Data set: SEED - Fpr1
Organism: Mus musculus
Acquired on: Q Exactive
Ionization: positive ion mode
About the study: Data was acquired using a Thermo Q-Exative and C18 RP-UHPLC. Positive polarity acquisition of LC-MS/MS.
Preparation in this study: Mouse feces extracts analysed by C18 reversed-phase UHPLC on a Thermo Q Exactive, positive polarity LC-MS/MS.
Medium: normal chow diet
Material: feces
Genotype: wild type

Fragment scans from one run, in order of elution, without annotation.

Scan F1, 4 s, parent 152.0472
152.0472: 100; 59.0734: 26; 111.9683: 22; 58.0655: 18; 128.0193: 11; 70.9421: 9; 129.9790: 9; 84.9599: 7; 102.9480: 6; 100.0242: 4; 88.9522: 4; 125.9638: 3; 113.9637: 2; 84.9376: 2; 129.0201: 2; 105.0031: 2; 88.0042: 2; 130.0163: 2

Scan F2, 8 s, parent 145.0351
84.9598: 100; 122.0192: 66; 102.9702: 23; 121.9661: 15; 120.9808: 9; 97.0075: 5

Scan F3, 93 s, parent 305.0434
282.0277: 100; 264.0174: 93; 238.0389: 13; 256.0487: 10; 220.0285: 7; 265.0205: 7; 283.0315: 7; 236.0212: 4; 300.0372: 4

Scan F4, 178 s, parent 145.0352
122.0192: 100; 84.9598: 44; 121.9661: 31; 118.0651: 30; 102.9703: 8; 97.0076: 7; 81.0144: 6; 62.9294: 5

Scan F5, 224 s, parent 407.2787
343.0381: 100; 81.0701: 81; 95.0855: 80; 84.0808: 77; 121.1014: 69; 70.0655: 61; 147.1160: 59; 353.2476: 56; 135.1157: 50; 83.9682: 49; 83.0694: 45; 101.0592: 45; 107.0209: 45; 62.0649: 37

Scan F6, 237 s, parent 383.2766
383.2778: 100; 59.0496: 8; 115.0752: 3; 84.0811: 3; 117.0908: 3; 349.8558: 2; 366.2256: 2; 321.1156: 2; 193.1190: 2

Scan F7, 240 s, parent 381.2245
381.2244: 100; 84.0809: 4; 81.0699: 4; 311.3236: 3; 93.0697: 3; 142.9476: 3; 72.0814: 2

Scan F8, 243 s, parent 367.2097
367.2084: 100; 140.0682: 90; 220.9344: 6; 90.9764: 6; 95.0853: 5; 301.3158: 5; 349.2006: 5; 306.1109: 4; 59.0496: 4; 91.9277: 4; 312.2474: 4; 352.9883: 4; 73.8989: 4; 93.0699: 4

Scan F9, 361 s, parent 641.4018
641.4039: 100; 101.0596: 27; 281.8411: 6; 101.1060: 6; 73.9940: 6

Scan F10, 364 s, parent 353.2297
353.2295: 100; 103.0753: 4; 80.9482: 4; 238.2258: 3; 248.9010: 3; 199.1571: 2; 71.0857: 2; 84.0816: 2; 74.0115: 2

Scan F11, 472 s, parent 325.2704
325.2709: 100; 80.9481: 15; 144.0867: 4; 238.8818: 4

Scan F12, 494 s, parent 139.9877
116.9718: 100; 74.0966: 71; 57.9352: 15; 139.9876: 10; 98.9839: 8; 112.0869: 7; 98.9613: 6; 114.0890: 6; 56.9652: 6; 113.9635: 5; 121.0397: 5; 98.0714: 5

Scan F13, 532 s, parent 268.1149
90.9766: 100; 186.1125: 91; 172.0967: 55; 101.0597: 53; 87.0441: 47; 158.9637: 24; 268.1154: 19; 98.9839: 10; 172.9767: 5; 208.0945: 4; 187.1156: 4

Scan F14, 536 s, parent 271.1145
271.1148: 100; 184.8889: 60; 135.0026: 12; 148.0866: 5; 185.8886: 5; 230.1404: 5; 90.9763: 4; 86.1184: 3; 124.0872: 3; 94.9308: 3

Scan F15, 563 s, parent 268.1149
90.9766: 100; 186.1125: 43; 172.0968: 29; 158.9642: 26; 101.0597: 23; 87.0441: 21; 268.1150: 10; 73.0287: 4

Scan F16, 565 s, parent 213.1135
213.1133: 100; 88.0758: 5; 130.0864: 4; 145.0427: 3; 129.0480: 3; 197.1095: 2; 103.9679: 2; 137.1798: 2; 66.0817: 2; 119.0599: 2

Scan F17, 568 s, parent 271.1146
271.1147: 100; 135.0029: 33; 184.8888: 25; 162.9982: 8; 225.1086: 6; 124.0869: 6; 152.1128: 4
